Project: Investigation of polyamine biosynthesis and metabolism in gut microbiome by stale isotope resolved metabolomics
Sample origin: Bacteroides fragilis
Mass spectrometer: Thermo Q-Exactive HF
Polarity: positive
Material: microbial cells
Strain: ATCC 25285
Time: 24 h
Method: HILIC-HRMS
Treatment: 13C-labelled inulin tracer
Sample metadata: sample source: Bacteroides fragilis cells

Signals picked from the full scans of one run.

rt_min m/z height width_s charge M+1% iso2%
2.69 363.237 5.0e5 10 - - -
2.69 152.054 3.1e5 18 - - -
2.69 145.097 2.7e5 19 - - -
2.70 120.081 2.1e6 9 - - -
2.70 546.306 4.9e5 18 1 43 -
2.70 370.233 4.4e5 21 - - -
2.70 347.335 3.1e5 45 - - -
2.70 649.464 3.0e5 31 - - -
2.70 521.657 2.5e5 16 3 101 -
2.71 470.439 7.8e5 24 - - -
2.71 414.377 7.4e5 18 - - -
2.71 619.613 4.7e5 38 1 50 -
2.72 357.355 3.2e5 50 - - -
2.73 313.597 5.1e5 4 - - -
2.73 132.108 4.8e5 19 - - -
2.73 132.188 3.4e5 10 - - -
2.73 426.668 2.7e5 10 - - -
2.73 332.658 2.6e5 18 - - -
2.74 131.082 4.5e5 64 - - -
2.74 389.312 4.1e5 26 - - -
2.74 411.358 3.7e5 21 - - -
2.74 728.639 3.1e5 18 1 69 -
2.75 355.368 1.5e6 72 - - -
2.75 356.352 1.3e6 51 - - -
2.75 346.331 1.2e6 55 - - -
2.75 461.358 6.7e5 19 - - -
2.75 132.096 6.0e5 6 - - -
2.75 132.096 4.8e5 11 - - -
2.75 278.687 4.2e5 11 - - -
2.75 74.097 3.6e5 70 - - -
2.75 537.535 3.1e5 36 - - -
2.75 445.375 2.6e5 19 - - -
2.76 469.436 2.7e6 30 - - -
2.76 375.366 6.4e5 46 - - -
2.76 615.574 5.3e5 25 - - -
2.76 151.062 3.7e5 18 - - -
2.76 565.565 3.4e5 37 - - -
2.76 282.134 2.4e5 14 - - -
2.77 59.061 1.4e6 34 - - -
2.77 310.310 8.1e5 72 - - -
2.77 132.109 5.3e5 4 - - -
2.79 160.133 3.7e5 34 - - -
2.81 341.327 5.0e5 24 - - -
2.81 195.088 4.8e5 23 - - -
2.82 253.154 2.8e5 31 - - -
2.84 336.887 2.3e5 7 - - -
2.86 146.117 4.8e5 34 - - -
2.91 330.166 2.5e5 12 - - -
2.92 360.212 3.7e5 16 - - -
2.92 261.090 2.7e5 20 - - -
2.92 298.114 2.5e5 38 - - -
2.93 185.128 5.6e5 26 - - -
2.93 313.397 2.7e5 13 - - -
2.94 132.109 2.9e5 4 - - -
2.95 230.158 5.2e5 14 - - -
2.97 59.061 1.3e6 12 - - -
2.97 269.161 4.0e5 17 - - -
2.97 132.096 2.3e5 16 - - -
2.98 158.081 4.4e5 17 - - -
2.98 462.539 2.4e5 7 - - -
2.99 167.081 3.5e5 18 - - -
2.99 332.343 2.8e5 56 - - -
2.99 326.182 2.5e5 18 - - -
3.01 359.371 8.8e5 53 - - -
3.01 134.081 6.4e5 26 - - -
3.01 163.116 3.4e5 32 - - -
3.01 201.123 2.6e5 18 - - -
3.03 213.087 2.7e5 12 - - -
3.04 318.300 2.0e6 89 1 23 -
3.04 227.102 1.1e6 14 1 10 -
3.04 172.006 4.4e5 14 - - -
3.04 239.114 3.5e5 19 - - -
3.04 186.076 2.7e5 20 - - -
3.04 138.055 2.6e5 31 - - -
3.05 169.097 2.5e6 22 1 11 -
3.05 219.134 2.0e6 15 1 12 -
3.05 246.206 9.6e5 24 - - -
3.05 130.086 7.7e5 29 - - -
3.05 242.150 2.6e5 18 - - -
3.05 242.113 2.6e5 17 - - -
3.05 462.289 2.5e5 13 - - -
3.05 332.181 2.3e5 4 - - -
3.05 246.145 8.2e5 19 - - -
3.05 176.037 6.9e5 16 - - -
3.05 262.237 6.3e5 27 - - -
3.05 272.160 5.1e5 20 - - -
3.05 119.090 5.0e5 50 - - -
3.05 247.111 3.3e5 20 - - -
3.05 110.060 2.7e5 26 - - -
3.05 329.182 2.6e5 21 - - -
3.05 160.097 2.5e5 23 - - -
3.05 226.118 2.5e5 23 - - -
3.06 114.066 9.7e5 13 - - -
3.06 157.097 2.6e5 27 - - -
3.06 200.111 2.3e5 22 - - -
3.09 255.145 2.7e5 14 - - -
3.10 212.103 2.7e6 16 1 10 -
3.10 104.071 1.5e6 13 - - -
3.10 114.066 1.1e6 10 - - -
3.10 116.071 1.1e6 10 - - -
3.10 124.039 6.6e5 20 - - -
3.10 72.081 5.5e5 20 - - -
3.10 146.081 3.9e5 21 - - -
3.10 156.085 3.4e5 20 - - -
3.10 158.063 3.4e5 27 - - -
3.10 114.055 2.7e5 34 - - -
3.11 249.225 3.8e5 29 - - -
3.12 198.128 4.0e5 17 - - -
3.14 168.069 2.5e5 4 - - -
3.15 116.071 9.4e5 8 - - -
3.15 370.032 2.6e5 12 - - -
3.16 356.371 4.1e5 69 - - -
3.17 219.215 2.4e5 37 - - -
3.19 86.097 2.0e6 5 - - -
3.21 455.420 4.4e5 32 - - -
3.21 143.081 2.8e5 29 - - -
3.22 221.170 4.3e5 37 2 32 -
3.23 398.393 9.2e5 28 - - -
3.23 340.348 8.3e5 100 1 9 -
3.26 86.097 1.4e6 5 - - -
3.26 396.394 4.3e5 58 - - -
3.27 116.071 8.5e5 10 - - -
3.27 123.055 4.0e5 29 - - -
3.33 366.373 5.2e5 72 - - -
3.34 336.326 1.3e6 66 1 26 -
3.34 403.232 4.1e5 74 - - -
3.38 334.310 3.3e5 57 - - -
3.38 73.077 2.5e5 23 - - -
3.39 381.384 4.5e5 20 - - -
3.40 130.159 8.9e5 21 - - -
3.41 324.217 5.5e5 19 - - -
3.41 389.111 2.3e5 54 - - -
3.43 107.071 6.9e5 4 - - -
3.48 60.056 2.8e6 4 - - -
3.49 86.097 9.7e5 5 - - -
3.50 104.071 6.9e5 20 - - -
3.50 436.342 3.2e5 30 - - -
3.50 304.175 3.0e5 46 - - -
3.54 60.056 2.0e6 8 - - -
3.56 101.079 7.5e5 31 - - -
3.56 208.191 5.1e5 28 - - -
3.61 360.323 3.1e5 26 - - -
3.63 187.126 2.4e5 45 - - -
3.67 60.056 1.2e6 15 - - -
3.71 391.284 7.2e5 57 - - -
3.72 114.092 1.6e6 7 - - -
3.73 181.163 2.6e5 41 - - -
3.74 113.108 8.5e5 25 - - -
3.74 171.149 7.5e5 56 - - -
3.74 245.186 6.3e5 23 1 14 -
3.74 612.183 2.5e5 41 - - -
3.77 207.159 2.7e5 47 - - -
3.77 98.060 2.6e5 39 - - -
3.79 538.163 6.7e5 38 - - -
3.79 144.982 4.9e5 6 - - -
3.80 180.159 2.6e6 42 - - -
3.82 107.071 1.1e6 28 - - -
3.82 89.060 4.7e5 42 - - -
3.84 73.077 2.5e5 38 - - -
3.84 158.154 2.4e5 39 - - -
3.86 675.675 1.7e6 47 1 47 -
3.86 290.269 6.4e5 24 - - -
3.86 539.164 2.5e5 32 - - -
3.87 536.165 2.1e6 39 - - -
3.87 437.410 8.7e5 31 1 32 -
3.87 208.064 2.7e5 10 - - -
3.88 425.410 8.5e5 33 1 29 -
3.88 205.143 2.4e5 41 - - -
3.90 610.183 7.0e5 40 - - -
3.90 265.154 2.5e5 12 - - -
3.92 144.982 8.5e5 5 - - -
3.96 107.071 9.7e5 5 - - -
3.96 232.173 6.5e5 14 - - -
3.96 89.079 5.9e5 14 - - -
3.96 263.241 3.8e5 14 - - -
3.96 342.238 2.3e5 19 - - -
3.97 197.128 2.8e5 11 - - -
3.97 90.055 2.6e5 23 - - -
3.98 451.425 5.6e5 18 - - -
3.98 611.184 3.8e5 40 - - -
3.98 195.123 3.5e5 25 - - -
3.98 122.097 3.3e5 42 - - -
3.99 262.237 2.4e6 15 - - -
3.99 537.165 1.0e6 39 - - -
4.01 130.086 7.3e5 13 - - -
4.02 79.022 6.8e5 32 - - -
4.03 107.071 8.5e5 7 - - -
4.04 249.127 8.0e5 8 - - -
4.05 214.049 2.8e5 8 - - -
4.05 679.538 2.5e5 8 1 50 -
4.06 332.218 1.4e6 10 1 16 -
4.06 416.355 1.0e6 8 1 28 -
4.06 328.223 8.9e5 13 1 21 -
4.06 244.191 5.1e5 8 1 16 -
4.06 663.349 4.0e5 7 1 44 -
4.06 433.265 3.4e5 8 1 31 -
4.06 403.255 3.3e5 9 - - -
4.06 439.291 2.8e5 10 1 25 -
4.07 477.270 2.6e6 7 1 26 3
4.07 288.191 2.2e6 12 1 14 -
4.07 385.244 1.5e6 9 - - -
4.07 111.092 1.3e6 48 1 8 -
4.07 151.096 1.1e6 7 - - -
4.07 302.207 1.0e6 9 1 17 -
4.07 652.402 5.8e5 10 1 37 -
4.07 411.260 5.7e5 7 1 22 -
4.07 168.123 5.5e5 7 - - -
4.07 426.202 5.4e5 8 1 24 -
4.08 318.202 9.7e5 7 - - -
4.08 320.162 7.0e5 10 - - -
4.08 441.332 5.9e5 12 - - -
4.09 79.022 1.2e6 5 - - -
4.09 302.196 1.0e6 8 - - -
4.09 282.134 9.1e5 3 - - -
4.09 158.063 3.6e5 6 - - -
4.10 328.212 3.9e5 3 - - -
4.11 274.176 2.8e6 3 1 13 -
4.11 345.213 2.3e6 5 1 14 -
4.11 131.118 2.1e6 3 - - -
4.11 83.061 1.9e6 3 - - -
4.11 171.113 1.9e6 3 - - -
4.11 304.186 1.8e6 4 - - -
4.11 102.092 1.8e6 3 - - -
4.11 285.134 1.7e6 5 - - -
4.11 253.118 1.7e6 6 - - -
4.11 326.207 1.6e6 4 - - -
4.11 117.102 1.5e6 3 - - -
4.11 276.155 1.4e6 9 - - -
4.11 134.081 1.4e6 4 - - -
4.11 378.202 1.4e6 4 1 31 -
4.11 428.250 1.3e6 6 - - -
4.11 86.061 1.1e6 3 - - -
4.11 89.071 1.1e6 3 - - -
4.11 143.118 1.1e6 3 - - -
4.11 124.039 1.1e6 3 - - -
4.11 312.191 1.1e6 5 - - -
4.11 320.181 1.0e6 8 - - -
4.11 306.145 1.0e6 4 - - -
4.11 134.027 9.5e5 3 - - -
4.11 359.228 9.3e5 6 - - -
4.11 300.191 9.3e5 5 - - -
4.11 176.037 9.2e5 3 - - -
4.11 188.128 8.8e5 3 - - -
4.11 181.097 8.4e5 3 - - -
4.11 168.113 8.3e5 5 - - -
4.11 206.175 8.1e5 5 - - -
4.11 201.123 7.8e5 10 - - -
4.11 221.095 7.8e5 2 - - -
4.11 553.334 7.3e5 6 - - -
4.11 70.066 7.2e5 3 - - -
4.11 136.076 7.0e5 3 - - -
4.11 267.134 7.0e5 4 - - -
4.11 402.234 6.8e5 6 - - -
4.11 442.266 6.8e5 5 - - -
4.11 280.129 6.7e5 8 - - -
4.11 387.223 6.3e5 6 - - -
4.11 129.102 5.9e5 5 - - -
4.11 368.229 5.9e5 6 - - -
4.11 207.080 5.9e5 4 - - -
4.11 165.468 5.6e5 7 - - -
4.11 225.123 5.6e5 9 - - -
4.11 330.202 5.6e5 6 - - -
4.11 150.112 5.4e5 3 - - -
4.11 294.145 5.4e5 6 - - -
4.11 216.136 5.4e5 3 - - -
4.11 169.097 5.3e5 9 - - -
4.11 267.145 5.3e5 4 - - -
4.11 137.107 5.2e5 4 - - -
4.11 127.087 5.1e5 3 - - -
4.11 91.055 5.1e5 8 - - -
4.11 188.139 5.1e5 3 - - -
4.11 166.708 5.1e5 7 - - -
4.11 281.149 5.0e5 3 - - -
4.11 183.113 5.0e5 4 - - -
4.11 165.102 4.7e5 5 - - -
4.11 470.261 4.7e5 6 - - -
4.11 97.076 4.6e5 4 - - -
4.11 332.658 4.6e5 7 - - -
4.11 427.254 4.5e5 5 - - -
4.11 111.055 4.5e5 12 - - -
4.11 110.060 4.4e5 5 - - -
4.11 364.186 3.9e5 4 - - -
4.11 70.065 3.9e5 8 - - -
4.11 231.134 3.8e5 5 - - -
4.11 415.238 3.8e5 7 - - -
4.11 486.292 3.7e5 8 - - -
4.11 258.170 3.2e5 5 - - -
4.11 195.113 3.1e5 5 - - -
4.11 146.060 3.0e5 3 - - -
4.11 140.071 2.8e5 4 - - -
4.11 115.087 2.8e5 3 - - -
4.11 244.227 2.6e5 5 - - -
4.11 334.176 2.5e5 4 - - -
4.12 304.132 2.7e6 6 1 11 -
4.12 103.055 2.4e6 9 - - -
4.12 276.134 2.3e6 7 1 16 -
4.12 317.182 2.1e6 9 - - -
4.12 357.213 2.0e6 5 - - -
4.12 242.113 1.9e6 8 - - -
4.12 539.318 1.8e6 5 1 25 -
4.12 440.250 1.7e6 4 1 25 -
4.12 530.297 1.5e6 7 1 23 -
4.12 316.186 1.5e6 5 - - -
4.12 226.118 1.4e6 6 - - -
4.12 282.119 1.3e6 5 - - -
4.12 302.150 1.3e6 5 - - -
4.12 243.134 1.3e6 5 - - -
4.12 113.071 1.2e6 4 - - -
4.12 131.049 1.1e6 9 - - -
4.12 376.186 1.1e6 3 - - -
4.12 195.076 1.1e6 7 - - -
4.12 360.191 1.1e6 5 - - -
4.12 218.084 1.0e6 5 - - -
4.12 174.112 1.0e6 3 1 20 97
4.12 123.055 1.0e6 5 - - -
4.12 150.077 9.4e5 6 - - -
4.12 245.149 9.4e5 9 - - -
4.12 236.116 9.3e5 4 - - -
4.12 269.106 7.9e5 5 - - -
4.12 160.097 7.8e5 4 - - -
4.12 84.081 7.7e5 3 - - -
4.12 106.087 7.6e5 6 - - -
4.12 154.097 7.4e5 4 - - -
4.12 412.218 6.8e5 4 - - -
4.12 239.114 6.5e5 5 - - -
4.12 231.113 6.3e5 8 - - -
4.12 426.234 6.2e5 3 - - -
4.12 164.082 6.1e5 3 - - -
4.12 227.139 6.0e5 4 - - -
4.12 204.123 6.0e5 9 - - -
4.12 281.160 5.9e5 3 - - -
4.12 157.097 5.8e5 8 - - -
4.12 380.192 5.7e5 7 - - -
4.12 140.082 5.7e5 3 - - -
4.12 324.155 5.2e5 6 - - -
4.12 474.292 5.1e5 4 - - -
4.12 258.145 5.0e5 9 - - -
4.12 296.135 4.9e5 5 - - -
4.12 126.055 4.9e5 9 - - -
4.12 130.159 4.8e5 23 - - -
4.12 460.276 4.8e5 3 - - -
4.12 226.082 4.8e5 7 - - -
4.12 213.100 4.5e5 5 - - -
4.12 125.071 4.5e5 5 - - -
4.12 488.251 4.3e5 5 - - -
4.12 288.155 4.3e5 14 - - -
4.12 230.084 4.2e5 5 - - -
4.12 383.228 4.0e5 5 - - -
4.12 454.266 4.0e5 5 - - -
4.12 375.203 4.0e5 3 - - -
4.12 315.203 3.9e5 3 - - -
4.12 403.218 3.9e5 17 - - -
4.12 199.053 3.8e5 7 - - -
4.12 575.281 3.7e5 21 - - -
4.12 403.197 3.6e5 3 - - -
4.12 114.055 3.6e5 9 - - -
4.12 416.250 3.6e5 6 - - -
4.12 334.197 3.2e5 3 - - -
4.12 393.224 3.1e5 5 - - -
4.12 261.090 3.0e5 9 - - -
4.12 224.139 2.9e5 3 - - -
4.12 184.108 2.8e5 5 - - -
4.12 445.248 2.6e5 3 - - -
4.12 354.213 2.6e5 6 - - -
4.12 596.340 2.6e5 5 - - -
4.13 252.109 2.5e6 7 - - -
4.13 377.181 2.0e6 5 1 25 -
4.13 214.118 1.1e6 7 - - -
4.13 155.081 8.5e5 8 - - -
4.13 427.197 7.3e5 5 - - -
4.13 576.350 7.0e5 5 1 35 -
4.13 511.287 5.9e5 4 - - -
4.13 441.212 5.4e5 3 - - -
4.13 211.108 4.8e5 9 - - -
4.13 379.197 4.8e5 5 - - -
4.13 404.216 4.6e5 9 - - -
4.13 495.244 4.3e5 7 - - -
4.13 197.092 4.1e5 9 - - -
4.13 407.228 4.0e5 3 - - -
4.13 128.071 4.0e5 11 - - -
4.13 308.171 3.9e5 6 - - -
4.13 446.260 3.6e5 5 - - -
4.13 562.289 3.4e5 7 - - -
4.13 143.081 3.3e5 11 - - -
4.13 431.250 3.1e5 8 - - -
4.13 141.066 3.0e5 33 - - -
4.13 324.145 2.8e5 3 - - -
4.13 437.202 2.6e5 8 - - -
4.13 209.128 2.5e5 5 - - -
4.14 326.182 2.8e6 8 1 14 -
4.14 414.234 2.4e6 6 - - -
4.14 451.218 1.8e6 8 1 23 -
4.14 228.134 1.8e6 7 - - -
4.14 421.208 1.7e6 6 - - -
4.14 199.108 1.6e6 7 - - -
4.14 471.256 1.5e6 5 1 19 -
4.14 394.197 1.4e6 7 - - -
4.14 400.219 1.3e6 8 - - -
4.14 340.198 1.1e6 6 - - -
4.14 408.212 1.0e6 5 - - -
